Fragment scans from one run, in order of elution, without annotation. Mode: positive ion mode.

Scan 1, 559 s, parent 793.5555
184.0752 / 1.00 | 652.5311 / 0.18 | 782.5695 / 0.17 | 177.1125 / 0.12 | 793.5649 / 0.10 | 133.0879 / 0.10 | 205.1405 / 0.08 | 655.5657 / 0.08 | 140.0688 / 0.08 | 191.1291 / 0.08 | 605.5529 / 0.08 | 651.5305 / 0.08 | 789.5140 / 0.07 | 185.0778 / 0.07 | 790.5836 / 0.07 | 791.5419 / 0.07 | 159.1419 / 0.06 | 263.1821 / 0.05.

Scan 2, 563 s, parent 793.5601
184.0740 / 1.00 | 146.9843 / 0.16 | 733.5014 / 0.10 | 177.1129 / 0.07 | 791.5455 / 0.06 | 164.0090 / 0.06 | 651.5236 / 0.06 | 120.9728 / 0.05 | 610.5368 / 0.05 | 103.0833 / 0.05 | 655.5733 / 0.04 | 147.1040 / 0.04 | 417.2556 / 0.04 | 191.1281 / 0.04 | 645.4991 / 0.04.

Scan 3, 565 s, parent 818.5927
184.0744 / 1.00 | 185.0763 / 0.13 | 146.9842 / 0.13 | 191.1310 / 0.11 | 133.0873 / 0.10 | 177.1158 / 0.08 | 159.1411 / 0.06 | 759.5256 / 0.05 | 677.5591 / 0.05 | 186.0810 / 0.05 | 227.1248 / 0.04 | 623.5034 / 0.04.

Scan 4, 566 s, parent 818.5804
184.0738 / 1.00 | 818.5859 / 0.15 | 191.1267 / 0.13 | 133.0920 / 0.11 | 802.5461 / 0.08 | 185.0808 / 0.08 | 815.7231 / 0.07 | 205.1459 / 0.07 | 333.2255 / 0.07 | 186.1259 / 0.06 | 159.1440 / 0.06 | 279.1793 / 0.06 | 311.1832 / 0.06 | 101.0641 / 0.05 | 770.4891 / 0.05 | 100.1180 / 0.05 | 204.1675 / 0.05 | 816.5386 / 0.05.

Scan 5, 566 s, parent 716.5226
184.0778 / 1.00 | 575.5044 / 0.30 | 123.0447 / 0.10 | 123.0825 / 0.08 | 577.5024 / 0.07 | 199.0985 / 0.07 | 184.0433 / 0.07 | 131.1052 / 0.07 | 221.1218 / 0.06 | 394.2259 / 0.06 | 306.2823 / 0.06 | 191.1181 / 0.06 | 266.8971 / 0.06 | 307.2699 / 0.06 | 293.1357 / 0.06 | 311.2170 / 0.06 | 574.4950 / 0.06 | 181.0820 / 0.06.

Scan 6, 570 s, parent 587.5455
587.5481 / 1.00 | 135.0053 / 0.16 | 299.1303 / 0.10 | 177.0953 / 0.08 | 133.0786 / 0.07 | 151.0788 / 0.06 | 123.0446 / 0.06 | 295.1473 / 0.06 | 238.1137 / 0.06 | 427.3017 / 0.06 | 151.1151 / 0.06 | 315.1146 / 0.06 | 137.0620 / 0.05 | 132.9934 / 0.05 | 268.8102 / 0.05 | 222.1199 / 0.05 | 123.1053 / 0.05 | 295.1880 / 0.05.

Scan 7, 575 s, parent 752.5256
184.0754 / 1.00 | 146.9836 / 0.31 | 697.4703 / 0.16 | 361.2752 / 0.15 | 177.1142 / 0.11 | 613.5557 / 0.11 | 86.1025 / 0.10 | 569.4546 / 0.10 | 547.4725 / 0.09 | 573.4711 / 0.09 | 164.0077 / 0.09 | 551.4948 / 0.09 | 387.2919 / 0.08 | 570.4547 / 0.07 | 693.4350 / 0.06 | 191.1337 / 0.06 | 147.1145 / 0.06 | 164.9940 / 0.06.

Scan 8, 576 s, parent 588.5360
588.5393 / 1.00 | 529.4299 / 0.08 | 124.0570 / 0.07 | 121.0655 / 0.07 | 153.0972 / 0.06 | 427.3126 / 0.06 | 223.0954 / 0.06 | 531.2980 / 0.06.

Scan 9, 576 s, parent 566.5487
264.2668 / 1.00 | 282.2771 / 0.36 | 310.3091 / 0.35 | 283.2822 / 0.24 | 265.2696 / 0.21 | 299.3052 / 0.11 | 311.3150 / 0.10 | 548.5361 / 0.09 | 252.2688 / 0.08 | 284.2953 / 0.06 | 309.3240 / 0.06 | 121.1013 / 0.05 | 278.1628 / 0.05 | 549.5367 / 0.05 | 189.1652 / 0.05 | 363.3175 / 0.04 | 281.2937 / 0.04.

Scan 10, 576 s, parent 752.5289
184.0743 / 1.00 | 146.9852 / 0.62 | 573.4862 / 0.22 | 361.2688 / 0.20 | 569.4618 / 0.12 | 752.5179 / 0.11 | 551.5023 / 0.11 | 697.4719 / 0.11 | 185.0778 / 0.10 | 613.5397 / 0.10 | 693.4518 / 0.09 | 694.4396 / 0.08 | 749.5348 / 0.07 | 362.2757 / 0.07 | 164.0126 / 0.06 | 164.9918 / 0.06 | 177.1137 / 0.06 | 364.2733 / 0.06.

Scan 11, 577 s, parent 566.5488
264.2682 / 1.00 | 282.2782 / 0.25 | 265.2698 / 0.19 | 310.3100 / 0.15 | 283.2809 / 0.12 | 252.2656 / 0.07 | 284.2878 / 0.07 | 327.3369 / 0.06 | 281.2960 / 0.06 | 309.3257 / 0.05 | 311.3138 / 0.05 | 299.3127 / 0.04.

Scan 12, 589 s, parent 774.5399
184.0765 / 1.00 | 164.0093 / 0.16 | 147.1053 / 0.15 | 146.9839 / 0.14 | 595.4855 / 0.09 | 772.5295 / 0.09 | 159.1431 / 0.09 | 573.4772 / 0.08 | 731.5049 / 0.07 | 719.4647 / 0.06 | 257.1329 / 0.06 | 730.5262 / 0.06 | 97.1091 / 0.06 | 185.9924 / 0.05 | 727.4600 / 0.05 | 119.0909 / 0.05 | 86.1017 / 0.05 | 635.5513 / 0.05.

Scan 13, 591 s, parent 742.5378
184.0757 / 1.00 | 601.5168 / 0.37 | 599.5074 / 0.17 | 602.5244 / 0.16 | 164.0079 / 0.11 | 89.0663 / 0.11 | 313.2675 / 0.11 | 133.0905 / 0.10 | 146.9854 / 0.10 | 257.1355 / 0.10 | 167.9828 / 0.09 | 599.5490 / 0.09 | 161.1212 / 0.09 | 185.0795 / 0.08 | 179.1045 / 0.08 | 213.1143 / 0.08 | 181.0891 / 0.07 | 739.4054 / 0.07.

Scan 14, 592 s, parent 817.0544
184.0738 / 1.00 | 814.5377 / 0.17 | 177.1112 / 0.10 | 815.5437 / 0.09 | 752.5189 / 0.09 | 185.0773 / 0.08 | 804.5508 / 0.08 | 164.0082 / 0.06 | 802.5554 / 0.06 | 813.6212 / 0.06 | 145.1209 / 0.05 | 191.1228 / 0.05 | 133.0838 / 0.05 | 205.1406 / 0.05 | 746.5009 / 0.04.

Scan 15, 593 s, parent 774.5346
184.0747 / 1.00 | 146.9856 / 0.55 | 719.4487 / 0.27 | 147.1032 / 0.18 | 595.4637 / 0.13 | 772.5213 / 0.13 | 249.1686 / 0.10 | 146.0030 / 0.10 | 177.1145 / 0.10 | 729.4865 / 0.09 | 120.9681 / 0.09 | 593.4603 / 0.09 | 214.1111 / 0.09 | 163.0686 / 0.09 | 311.1574 / 0.08 | 267.1730 / 0.08 | 199.0981 / 0.08 | 385.2794 / 0.08.

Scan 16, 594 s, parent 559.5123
559.5139 / 1.00 | 203.0324 / 0.06 | 426.1497 / 0.06 | 275.1513 / 0.06 | 193.0826 / 0.05 | 179.1165 / 0.05 | 195.0885 / 0.05 | 189.0630 / 0.05 | 344.1503 / 0.05 | 557.4650 / 0.05 | 279.1894 / 0.05 | 370.2092 / 0.05 | 169.0885 / 0.05 | 333.2853 / 0.05 | 312.2877 / 0.04 | 443.3041 / 0.04 | 557.3655 / 0.04.

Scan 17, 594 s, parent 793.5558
184.0748 / 1.00 | 650.5189 / 0.27 | 793.5538 / 0.21 | 649.5208 / 0.19 | 655.5769 / 0.09 | 782.5615 / 0.09 | 725.5414 / 0.08 | 651.5336 / 0.08 | 185.0755 / 0.08 | 103.0816 / 0.07 | 720.4666 / 0.07 | 159.1419 / 0.07 | 791.5261 / 0.07 | 226.9563 / 0.06 | 652.5163 / 0.06 | 89.0645 / 0.06 | 117.0925 / 0.06 | 453.1897 / 0.06.

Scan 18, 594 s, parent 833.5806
184.0738 / 1.00 | 146.9814 / 0.29 | 649.5082 / 0.19 | 647.4958 / 0.14 | 86.1010 / 0.10 | 770.4901 / 0.10 | 651.5450 / 0.10 | 648.5083 / 0.09 | 830.5596 / 0.09 | 625.5134 / 0.09 | 646.4968 / 0.09 | 771.4872 / 0.08 | 831.5537 / 0.07 | 95.0891 / 0.07 | 773.5055 / 0.07 | 185.0743 / 0.06 | 184.0439 / 0.06 | 217.1216 / 0.06.

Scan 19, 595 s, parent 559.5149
559.5123 / 1.00 | 123.0399 / 0.08 | 122.0691 / 0.05 | 223.0875 / 0.05 | 242.8437 / 0.04 | 557.4303 / 0.04 | 135.1207 / 0.04 | 409.2091 / 0.04 | 196.0971 / 0.04.

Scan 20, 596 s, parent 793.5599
184.0764 / 1.00 | 650.5270 / 0.21 | 649.5145 / 0.19 | 782.5848 / 0.15 | 790.5401 / 0.15 | 793.5536 / 0.14 | 164.0113 / 0.14 | 191.1290 / 0.14 | 147.1044 / 0.12 | 651.5286 / 0.11 | 226.9465 / 0.09 | 725.5604 / 0.09 | 778.5275 / 0.09 | 159.1399 / 0.08 | 783.5741 / 0.08 | 655.5563 / 0.07 | 101.0647 / 0.07 | 635.3911 / 0.07.

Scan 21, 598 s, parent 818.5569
184.0729 / 1.00 | 146.9819 / 0.21 | 752.5173 / 0.11 | 755.4680 / 0.09 | 185.0693 / 0.08 | 236.1562 / 0.07 | 147.1021 / 0.07 | 145.1184 / 0.07 | 100.1192 / 0.07 | 769.4708 / 0.07 | 753.5894 / 0.07 | 759.5434 / 0.07 | 214.1213 / 0.06 | 761.4389 / 0.06 | 289.2082 / 0.06 | 420.9026 / 0.06 | 199.0917 / 0.06 | 86.0993 / 0.06.

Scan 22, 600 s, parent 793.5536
184.0744 / 1.00 | 651.5245 / 0.12 | 146.9836 / 0.11 | 649.5196 / 0.10 | 650.5153 / 0.09 | 652.5186 / 0.06 | 158.9681 / 0.06 | 782.5604 / 0.06 | 86.0995 / 0.05 | 185.0775 / 0.04 | 258.1500 / 0.04.

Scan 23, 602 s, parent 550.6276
550.6277 / 1.00 | 180.1105 / 0.05 | 176.0625 / 0.04 | 109.0700 / 0.04 | 217.0814 / 0.04 | 181.0532 / 0.04 | 264.2751 / 0.04 | 203.1462 / 0.04.

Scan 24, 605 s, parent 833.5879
184.0739 / 1.00 | 146.9834 / 0.37 | 831.5644 / 0.16 | 649.5140 / 0.16 | 829.5622 / 0.12 | 771.4924 / 0.11 | 833.5768 / 0.11 | 830.5508 / 0.10 | 651.5272 / 0.10 | 267.1216 / 0.08 | 86.1014 / 0.08 | 295.1511 / 0.08 | 775.5124 / 0.08 | 648.4919 / 0.07 | 719.4709 / 0.07 | 646.4875 / 0.07 | 81.0779 / 0.07 | 770.4764 / 0.07.

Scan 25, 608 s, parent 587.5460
587.5438 / 1.00 | 193.0870 / 0.09 | 274.2866 / 0.06 | 176.9945 / 0.06 | 224.1068 / 0.06 | 195.1068 / 0.06 | 542.5097 / 0.06 | 107.0471 / 0.06 | 251.1542 / 0.05 | 138.0708 / 0.05 | 444.2870 / 0.05 | 311.0875 / 0.05 | 585.4796 / 0.05.

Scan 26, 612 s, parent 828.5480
146.9827 / 1.00 | 828.5447 / 0.61 | 645.4815 / 0.60 | 646.4852 / 0.50 | 769.4733 / 0.49 | 770.4804 / 0.35 | 184.0751 / 0.24 | 647.4998 / 0.24 | 86.1036 / 0.16 | 771.4938 / 0.13 | 649.5215 / 0.12 | 623.4952 / 0.12 | 133.0879 / 0.10 | 137.0619 / 0.09 | 295.1479 / 0.09 | 135.1221 / 0.08 | 756.5490 / 0.08 | 772.4816 / 0.07.

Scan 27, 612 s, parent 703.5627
184.0747 / 1.00 | 335.2200 / 0.20 | 703.5661 / 0.18 | 333.1970 / 0.18 | 701.5583 / 0.12 | 339.2866 / 0.11 | 334.2054 / 0.10 | 213.1081 / 0.08 | 362.9265 / 0.08 | 158.9632 / 0.07 | 565.5181 / 0.06 | 163.0746 / 0.06 | 563.5326 / 0.06 | 207.0642 / 0.05 | 121.1046 / 0.05 | 314.2774 / 0.05 | 236.1389 / 0.05 | 133.8882 / 0.05.

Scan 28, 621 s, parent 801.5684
745.4708 / 1.00 | 184.0740 / 0.99 | 743.4659 / 0.66 | 744.4763 / 0.58 | 295.1482 / 0.32 | 746.4763 / 0.31 | 177.1107 / 0.23 | 799.5328 / 0.21 | 621.5029 / 0.19 | 99.0824 / 0.18 | 797.5278 / 0.18 | 257.1302 / 0.17 | 270.9786 / 0.16 | 443.2052 / 0.16 | 427.1852 / 0.16 | 305.8772 / 0.16 | 513.2351 / 0.15 | 164.9919 / 0.15.

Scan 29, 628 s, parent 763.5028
184.0737 / 1.00 | 164.0114 / 0.16 | 621.4875 / 0.13 | 623.4901 / 0.11 | 185.0791 / 0.10 | 86.1011 / 0.08 | 625.5073 / 0.07 | 339.2904 / 0.05 | 719.4731 / 0.04 | 583.4487 / 0.04 | 125.0049 / 0.04 | 622.4988 / 0.04 | 132.9895 / 0.04 | 401.1797 / 0.04.

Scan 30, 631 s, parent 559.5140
559.5135 / 1.00 | 237.1109 / 0.05 | 293.1343 / 0.04 | 98.1154 / 0.03 | 557.4554 / 0.03 | 97.0689 / 0.03 | 135.0027 / 0.03 | 217.0489 / 0.03 | 216.9294 / 0.03 | 317.2128 / 0.03 | 390.2028 / 0.03 | 177.0150 / 0.03 | 513.4172 / 0.03 | 197.1150 / 0.03 | 263.1318 / 0.02 | 149.0105 / 0.02.

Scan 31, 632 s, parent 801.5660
745.4910 / 1.00 | 184.0766 / 0.81 | 743.4651 / 0.64 | 621.4868 / 0.51 | 744.4846 / 0.47 | 619.4639 / 0.47 | 746.4816 / 0.36 | 667.5430 / 0.32 | 253.1400 / 0.24 | 759.5272 / 0.24 | 263.1864 / 0.24 | 351.2184 / 0.23 | 117.0929 / 0.23 | 409.2687 / 0.23 | 240.9650 / 0.23 | 798.5636 / 0.23 | 401.2345 / 0.21 | 255.1634 / 0.21.

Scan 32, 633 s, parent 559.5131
559.5124 / 1.00 | 237.1109 / 0.08 | 226.9538 / 0.06 | 135.0040 / 0.05 | 197.0756 / 0.04 | 176.0640 / 0.03 | 237.1450 / 0.03 | 287.1599 / 0.03 | 337.1589 / 0.03 | 445.3254 / 0.03 | 193.0901 / 0.03 | 277.1059 / 0.03 | 163.0337 / 0.03 | 175.0453 / 0.03 | 239.0950 / 0.03 | 284.9839 / 0.03.

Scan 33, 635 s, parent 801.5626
184.0748 / 1.00 | 745.4717 / 0.80 | 619.4819 / 0.42 | 743.4789 / 0.41 | 744.4685 / 0.38 | 389.2497 / 0.34 | 341.1479 / 0.33 | 325.1355 / 0.29 | 351.1791 / 0.28 | 179.0715 / 0.27 | 666.5899 / 0.27 | 667.5480 / 0.26 | 359.2712 / 0.26 | 423.1945 / 0.26 | 621.4669 / 0.25 | 731.6180 / 0.25 | 508.2935 / 0.24 | 370.1910 / 0.23.

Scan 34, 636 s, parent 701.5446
333.2016 / 1.00 | 701.5514 / 0.52 | 334.2051 / 0.40 | 335.2008 / 0.16 | 184.0737 / 0.13 | 226.9590 / 0.10 | 339.2795 / 0.09 | 165.1657 / 0.08 | 139.0790 / 0.07 | 135.0027 / 0.07 | 381.1915 / 0.07 | 145.0851 / 0.07 | 239.1875 / 0.07 | 264.2710 / 0.07 | 277.0920 / 0.07 | 219.0667 / 0.07 | 123.0558 / 0.07 | 263.1588 / 0.06.

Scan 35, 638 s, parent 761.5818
184.0734 / 1.00 | 621.4795 / 0.14 | 185.0775 / 0.12 | 237.1125 / 0.06 | 759.5301 / 0.06 | 226.9498 / 0.04.

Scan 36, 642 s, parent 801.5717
745.4777 / 1.00 | 184.0736 / 0.95 | 743.4589 / 0.86 | 746.4887 / 0.56 | 744.4747 / 0.48 | 117.0955 / 0.45 | 799.6603 / 0.40 | 621.4726 / 0.36 | 197.1129 / 0.35 | 223.0951 / 0.34 | 619.4583 / 0.32 | 530.8531 / 0.31 | 496.8828 / 0.30 | 641.3883 / 0.30 | 529.0614 / 0.29 | 395.1919 / 0.28 | 311.1617 / 0.28 | 667.5292 / 0.28.

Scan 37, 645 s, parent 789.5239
184.0752 / 1.00 | 164.0103 / 0.30 | 185.0784 / 0.17 | 745.4708 / 0.08 | 226.9507 / 0.07 | 647.4948 / 0.07 | 649.5151 / 0.06 | 135.0080 / 0.06 | 117.0925 / 0.06 | 786.6219 / 0.06 | 746.4711 / 0.05 | 223.1460 / 0.05 | 89.0634 / 0.05 | 280.1292 / 0.05 | 559.4818 / 0.05 | 648.5004 / 0.05 | 785.7333 / 0.05 | 341.1464 / 0.05.

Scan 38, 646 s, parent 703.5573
335.2222 / 1.00 | 333.2036 / 0.95 | 703.5622 / 0.68 | 184.0744 / 0.38 | 701.5487 / 0.33 | 334.2040 / 0.22 | 336.2232 / 0.18 | 339.2776 / 0.16 | 217.1927 / 0.10 | 340.2869 / 0.10 | 193.0880 / 0.09 | 438.2629 / 0.08 | 281.1554 / 0.08 | 226.9514 / 0.08 | 251.2127 / 0.08 | 179.0639 / 0.07 | 362.9412 / 0.07 | 221.1143 / 0.07.

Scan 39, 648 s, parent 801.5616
745.4716 / 1.00 | 267.1157 / 0.74 | 745.5164 / 0.69 | 619.4772 / 0.62 | 621.4813 / 0.56 | 191.1317 / 0.56 | 184.0760 / 0.54 | 233.1741 / 0.47 | 743.4908 / 0.44 | 119.0943 / 0.37 | 362.9348 / 0.33 | 238.9917 / 0.32 | 197.0501 / 0.31 | 113.0670 / 0.30 | 411.1635 / 0.30 | 216.9207 / 0.29 | 497.2732 / 0.28 | 799.6660 / 0.28.

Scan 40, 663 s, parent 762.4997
184.0760 / 1.00 | 185.0827 / 0.15 | 226.9552 / 0.14 | 197.0769 / 0.12 | 719.4691 / 0.12 | 621.4873 / 0.11 | 87.1070 / 0.10 | 623.4980 / 0.10 | 760.5788 / 0.09 | 164.0019 / 0.09 | 125.0038 / 0.08 | 367.1646 / 0.08 | 625.5212 / 0.08 | 186.0815 / 0.08 | 179.1007 / 0.07 | 179.0652 / 0.07 | 146.9845 / 0.07 | 661.3748 / 0.07.

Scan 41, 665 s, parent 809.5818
184.0737 / 1.00 | 146.9814 / 0.27 | 809.5820 / 0.10 | 625.5101 / 0.08 | 185.0749 / 0.07 | 672.6227 / 0.07 | 623.4824 / 0.05 | 622.4833 / 0.05 | 807.5662 / 0.05 | 626.5129 / 0.04 | 414.0969 / 0.04 | 111.1166 / 0.04.

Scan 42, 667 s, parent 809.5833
184.0743 / 1.00 | 146.9816 / 0.23 | 749.5068 / 0.08 | 625.5189 / 0.08 | 672.6345 / 0.08 | 237.1129 / 0.07 | 807.5368 / 0.07 | 806.6331 / 0.07 | 86.1024 / 0.06 | 806.5663 / 0.06 | 750.5087 / 0.06 | 626.4893 / 0.05 | 257.1060 / 0.05 | 272.1260 / 0.05 | 417.2327 / 0.05 | 90.9830 / 0.05 | 134.1097 / 0.05 | 185.0789 / 0.05.

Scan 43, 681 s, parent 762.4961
184.0740 / 1.00 | 185.0801 / 0.17 | 625.5240 / 0.11 | 759.5630 / 0.08 | 433.3136 / 0.08 | 135.0067 / 0.07 | 303.0866 / 0.06 | 479.3461 / 0.06 | 622.3466 / 0.06 | 625.3524 / 0.06 | 404.2842 / 0.06 | 179.0693 / 0.06 | 622.4910 / 0.06 | 312.9843 / 0.06 | 415.2189 / 0.06 | 435.2078 / 0.06 | 288.0654 / 0.06 | 138.0447 / 0.06.

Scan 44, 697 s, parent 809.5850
184.0739 / 1.00 | 146.9856 / 0.26 | 625.5174 / 0.15 | 749.5147 / 0.11 | 255.1247 / 0.07 | 185.0777 / 0.06 | 626.5117 / 0.06 | 807.5851 / 0.05 | 806.6584 / 0.05 | 323.1399 / 0.05 | 622.4930 / 0.05 | 625.4701 / 0.05 | 809.5884 / 0.05 | 409.0582 / 0.05 | 603.5234 / 0.05 | 238.1124 / 0.05 | 506.2464 / 0.05 | 345.1256 / 0.05.

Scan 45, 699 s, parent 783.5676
184.0744 / 1.00 | 185.0785 / 0.12 | 146.9828 / 0.10 | 723.4877 / 0.06.

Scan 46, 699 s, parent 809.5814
184.0756 / 1.00 | 146.9850 / 0.16 | 809.5858 / 0.11 | 185.0876 / 0.08 | 184.0488 / 0.07 | 625.5087 / 0.07 | 253.1080 / 0.06 | 749.4927 / 0.06 | 626.5302 / 0.06 | 409.2213 / 0.05 | 263.1148 / 0.05 | 167.9838 / 0.05 | 402.9739 / 0.05 | 443.2409 / 0.05 | 147.9884 / 0.05 | 237.1223 / 0.05 | 739.3745 / 0.05 | 137.0552 / 0.05.

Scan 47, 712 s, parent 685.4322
685.4336 / 1.00 | 123.0479 / 0.03 | 195.0905 / 0.03 | 221.1166 / 0.02 | 138.0707 / 0.02 | 339.1465 / 0.02 | 205.0844 / 0.02 | 165.0870 / 0.02 | 363.2048 / 0.02 | 365.1543 / 0.02 | 507.2569 / 0.02 | 276.9961 / 0.02 | 139.0759 / 0.02 | 255.1091 / 0.02 | 210.0636 / 0.02 | 270.9777 / 0.02 | 321.1133 / 0.02 | 265.1339 / 0.02.

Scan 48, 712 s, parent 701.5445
333.2014 / 1.00 | 701.5483 / 0.61 | 334.2059 / 0.39 | 226.9418 / 0.16 | 333.1440 / 0.09 | 571.3278 / 0.08 | 135.0023 / 0.08 | 335.2216 / 0.08 | 544.4370 / 0.07 | 493.1055 / 0.07 | 557.2643 / 0.07 | 184.0763 / 0.07 | 365.1973 / 0.07 | 116.1252 / 0.07 | 255.1197 / 0.07 | 545.4063 / 0.07 | 698.6486 / 0.06 | 699.6216 / 0.06.

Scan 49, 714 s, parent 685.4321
685.4337 / 1.00 | 608.3837 / 0.01 | 233.0759 / 0.01 | 195.0943 / 0.01 | 193.0894 / 0.01 | 137.0633 / 0.01 | 423.2014 / 0.01 | 496.2649 / 0.01 | 270.9809 / 0.01 | 123.0469 / 0.01 | 270.1108 / 0.01 | 231.0620 / 0.01 | 191.0605 / 0.01 | 237.1118 / 0.01 | 226.9457 / 0.01 | 253.0980 / 0.01 | 501.4503 / 0.01 | 295.1560 / 0.01.

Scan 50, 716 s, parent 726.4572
685.4338 / 1.00 | 686.4374 / 0.45 | 687.4422 / 0.11.

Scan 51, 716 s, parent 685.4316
685.4343 / 1.00 | 553.3275 / 0.01.

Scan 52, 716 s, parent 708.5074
607.3855 / 1.00 | 551.3237 / 0.87 | 495.2629 / 0.64 | 663.4485 / 0.58 | 608.3873 / 0.54 | 552.3295 / 0.33 | 664.4541 / 0.29 | 496.2648 / 0.20 | 439.1974 / 0.13 | 665.4441 / 0.09 | 609.3980 / 0.07 | 497.2709 / 0.06 | 610.3918 / 0.04.

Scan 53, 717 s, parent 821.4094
685.4359 / 1.00 | 686.4337 / 0.28 | 687.4467 / 0.11 | 146.9818 / 0.10 | 753.5507 / 0.09 | 193.0941 / 0.07 | 756.5472 / 0.07 | 216.9216 / 0.06 | 291.1289 / 0.06 | 297.2108 / 0.06 | 697.4725 / 0.06 | 685.3429 / 0.05 | 245.0805 / 0.05 | 345.2087 / 0.05 | 161.0944 / 0.05 | 725.4874 / 0.05 | 638.1703 / 0.04 | 638.5071 / 0.04.

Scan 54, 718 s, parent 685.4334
685.4327 / 1.00.

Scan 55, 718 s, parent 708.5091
551.3268 / 1.00 | 607.3885 / 0.99 | 495.2635 / 0.68 | 663.4496 / 0.57 | 608.3904 / 0.34 | 552.3286 / 0.33 | 664.4578 / 0.30 | 496.2650 / 0.14 | 609.3845 / 0.07 | 553.3395 / 0.07 | 665.4711 / 0.07 | 440.1953 / 0.07 | 439.1988 / 0.06 | 551.2623 / 0.05.

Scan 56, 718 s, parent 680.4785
551.3254 / 1.00 | 495.2658 / 0.84 | 607.3848 / 0.75 | 663.4512 / 0.55 | 608.3936 / 0.39 | 664.4564 / 0.30 | 552.3292 / 0.25 | 496.2593 / 0.20 | 439.1996 / 0.13 | 609.3955 / 0.12 | 553.3380 / 0.09 | 270.9770 / 0.05 | 440.2045 / 0.04 | 665.4598 / 0.04 | 663.3777 / 0.04.

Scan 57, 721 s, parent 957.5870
295.1494 / 1.00 | 226.9519 / 0.47 | 297.1688 / 0.23 | 295.1074 / 0.19 | 293.1375 / 0.19 | 294.9357 / 0.18 | 293.1733 / 0.15 | 158.9602 / 0.12 | 294.1334 / 0.08 | 685.4068 / 0.08 | 296.1461 / 0.07 | 685.5294 / 0.07 | 284.8966 / 0.06 | 380.9003 / 0.06 | 225.1038 / 0.06 | 297.2399 / 0.06 | 452.2261 / 0.06 | 253.0995 / 0.06.

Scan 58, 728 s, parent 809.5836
184.0757 / 1.00 | 146.9844 / 0.20 | 749.5115 / 0.13 | 626.5150 / 0.13 | 809.5756 / 0.10 | 185.0801 / 0.09 | 625.5110 / 0.08 | 86.1011 / 0.07 | 559.5176 / 0.07 | 806.5536 / 0.07 | 605.5516 / 0.07 | 627.5209 / 0.06 | 348.1661 / 0.06 | 337.2364 / 0.06 | 289.1690 / 0.05 | 179.1076 / 0.05 | 367.0561 / 0.05 | 436.2645 / 0.05.

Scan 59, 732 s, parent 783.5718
184.0741 / 1.00 | 146.9837 / 0.19 | 185.0767 / 0.08 | 599.5004 / 0.08 | 723.4897 / 0.05 | 577.5136 / 0.04.

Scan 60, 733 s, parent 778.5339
184.0732 / 1.00 | 595.4631 / 0.67 | 778.5309 / 0.58 | 146.9848 / 0.50 | 596.4597 / 0.23 | 719.4564 / 0.21 | 720.4664 / 0.17 | 573.4859 / 0.17 | 164.9933 / 0.09 | 721.4633 / 0.09 | 599.4963 / 0.09 | 577.5154 / 0.08 | 597.4637 / 0.08 | 295.1599 / 0.08 | 111.0816 / 0.08 | 465.2280 / 0.08 | 574.4810 / 0.08 | 313.1410 / 0.07.

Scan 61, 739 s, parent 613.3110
123.0458 / 1.00 | 270.9764 / 0.82 | 295.1507 / 0.58 | 135.0058 / 0.56 | 226.9530 / 0.54 | 611.5347 / 0.51 | 181.0843 / 0.49 | 195.0998 / 0.49 | 267.1197 / 0.45 | 283.2631 / 0.43 | 237.1103 / 0.43 | 177.0868 / 0.39 | 311.1484 / 0.34 | 311.1793 / 0.34 | 611.2950 / 0.33 | 265.1063 / 0.32 | 253.1043 / 0.32 | 367.1744 / 0.30.

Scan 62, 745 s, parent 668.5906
668.5947 / 1.00 | 311.2950 / 0.29 | 312.2996 / 0.20 | 309.1733 / 0.13 | 209.0793 / 0.11 | 205.0860 / 0.08 | 381.2103 / 0.08 | 339.1655 / 0.08 | 197.0784 / 0.07 | 365.1694 / 0.07 | 193.0907 / 0.07 | 123.0454 / 0.06 | 323.1577 / 0.06 | 135.0084 / 0.06 | 131.0796 / 0.06 | 666.6466 / 0.06 | 236.2500 / 0.06 | 259.1648 / 0.06.

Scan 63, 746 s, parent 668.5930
668.5953 / 1.00 | 311.2917 / 0.21 | 283.2634 / 0.07 | 237.1102 / 0.06 | 181.0851 / 0.06 | 353.1950 / 0.06 | 239.0903 / 0.05 | 381.1902 / 0.05 | 666.4443 / 0.05 | 224.0993 / 0.05 | 137.0608 / 0.04 | 98.0630 / 0.04 | 177.0719 / 0.04 | 182.0841 / 0.04 | 227.0493 / 0.04 | 598.3170 / 0.04 | 312.3145 / 0.04 | 192.1002 / 0.04.

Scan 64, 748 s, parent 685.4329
685.4336 / 1.00 | 616.5613 / 0.33 | 615.5001 / 0.31 | 197.0726 / 0.09 | 311.1521 / 0.07 | 617.5701 / 0.06 | 618.5685 / 0.06 | 123.0415 / 0.05 | 617.5071 / 0.05 | 209.0794 / 0.05 | 112.0511 / 0.04 | 379.2482 / 0.04 | 335.2176 / 0.04 | 181.0100 / 0.04 | 682.3398 / 0.04 | 267.1068 / 0.03 | 281.1461 / 0.03 | 330.1031 / 0.03.

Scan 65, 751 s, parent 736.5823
668.5933 / 1.00 | 184.0731 / 0.44 | 669.6117 / 0.32 | 365.2050 / 0.24 | 670.6045 / 0.16 | 251.1243 / 0.13 | 366.2086 / 0.09 | 733.5735 / 0.08 | 221.1260 / 0.07 | 238.9526 / 0.07 | 407.2088 / 0.07 | 135.0043 / 0.07 | 182.1300 / 0.07 | 209.0680 / 0.06 | 231.1375 / 0.06 | 236.0788 / 0.06 | 333.1350 / 0.06 | 325.1600 / 0.06.

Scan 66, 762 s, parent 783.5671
184.0747 / 1.00 | 146.9858 / 0.17 | 185.0761 / 0.12 | 125.0028 / 0.07 | 599.4874 / 0.06 | 783.5696 / 0.05 | 164.9955 / 0.05 | 723.4853 / 0.05.

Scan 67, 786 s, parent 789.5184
184.0753 / 1.00 | 164.0093 / 0.39 | 185.0785 / 0.19 | 647.4998 / 0.16 | 745.4808 / 0.12 | 120.9735 / 0.12 | 787.6039 / 0.09 | 649.5326 / 0.08 | 623.5278 / 0.08 | 125.0063 / 0.07 | 146.0019 / 0.07 | 648.4987 / 0.07 | 200.9519 / 0.06 | 341.1161 / 0.05 | 787.4241 / 0.05 | 748.4875 / 0.05 | 425.2102 / 0.05 | 625.3973 / 0.05.

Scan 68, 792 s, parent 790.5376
184.0738 / 1.00 | 788.5184 / 0.27 | 787.6050 / 0.16 | 185.0773 / 0.14 | 778.5276 / 0.14 | 790.5377 / 0.13 | 786.6055 / 0.11 | 605.5518 / 0.10 | 651.5325 / 0.09 | 649.5172 / 0.09 | 788.5941 / 0.07 | 164.0099 / 0.07 | 647.5023 / 0.07 | 745.4682 / 0.06 | 650.5215 / 0.06 | 603.5328 / 0.05 | 787.5134 / 0.05.

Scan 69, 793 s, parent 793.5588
184.0728 / 1.00 | 778.5290 / 0.26 | 651.5312 / 0.17 | 185.0800 / 0.14 | 652.5407 / 0.11 | 790.5231 / 0.10 | 649.5168 / 0.10 | 791.5400 / 0.09 | 133.0896 / 0.09 | 780.5493 / 0.09 | 782.5844 / 0.08 | 654.5480 / 0.08 | 779.5488 / 0.07 | 650.5255 / 0.07 | 86.1005 / 0.07 | 783.5733 / 0.06 | 606.5561 / 0.06 | 653.5481 / 0.06.

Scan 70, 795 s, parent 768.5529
184.0757 / 1.00 | 226.9514 / 0.47 | 625.5142 / 0.16 | 200.9517 / 0.10 | 164.0146 / 0.10 | 146.9828 / 0.09 | 430.9107 / 0.09 | 430.8426 / 0.08 | 626.5255 / 0.07 | 362.9145 / 0.07 | 185.0821 / 0.06 | 628.5433 / 0.06 | 216.9412 / 0.05 | 710.5158 / 0.05 | 624.5228 / 0.05 | 707.4442 / 0.04 | 87.0502 / 0.04 | 145.1020 / 0.04.

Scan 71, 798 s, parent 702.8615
226.9525 / 1.00 | 184.0735 / 0.31 | 158.9650 / 0.20 | 362.9288 / 0.14 | 294.9392 / 0.04 | 227.9471 / 0.04 | 200.9509 / 0.04.

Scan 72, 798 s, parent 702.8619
226.9515 / 1.00 | 184.0720 / 0.22 | 362.9224 / 0.13 | 158.9673 / 0.09 | 430.9124 / 0.09 | 90.9823 / 0.07 | 200.9546 / 0.06 | 159.9699 / 0.04 | 306.9015 / 0.04.

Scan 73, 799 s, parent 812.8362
184.0736 / 1.00 | 200.9538 / 0.52 | 226.9491 / 0.38 | 336.9244 / 0.33 | 146.9842 / 0.21 | 404.9204 / 0.19 | 280.8945 / 0.13 | 472.8928 / 0.12 | 362.9250 / 0.10 | 442.8723 / 0.10 | 809.5701 / 0.10 | 158.9621 / 0.09 | 626.5108 / 0.09 | 626.5922 / 0.08 | 207.9971 / 0.08 | 159.9537 / 0.07 | 514.8903 / 0.07 | 538.7897 / 0.07.

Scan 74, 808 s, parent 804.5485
184.0741 / 1.00 | 146.9857 / 0.25 | 621.4760 / 0.12 | 185.0743 / 0.08 | 804.5564 / 0.07 | 135.1141 / 0.07 | 114.0374 / 0.07 | 237.1406 / 0.07 | 181.0263 / 0.06 | 136.0696 / 0.06 | 211.1066 / 0.06 | 257.1541 / 0.06 | 750.5287 / 0.06 | 742.6749 / 0.06 | 537.2825 / 0.05 | 617.5053 / 0.05 | 619.4583 / 0.05 | 464.9043 / 0.05.

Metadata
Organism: Mus musculus
Mass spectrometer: maXis 4G
Study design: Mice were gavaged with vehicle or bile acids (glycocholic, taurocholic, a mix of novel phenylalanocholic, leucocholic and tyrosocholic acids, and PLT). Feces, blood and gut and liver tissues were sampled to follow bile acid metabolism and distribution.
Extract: methanol-water (7:3)
Treatment: PLT bile acid gavage
Material: liver
Title: Bile acids gavage experiment
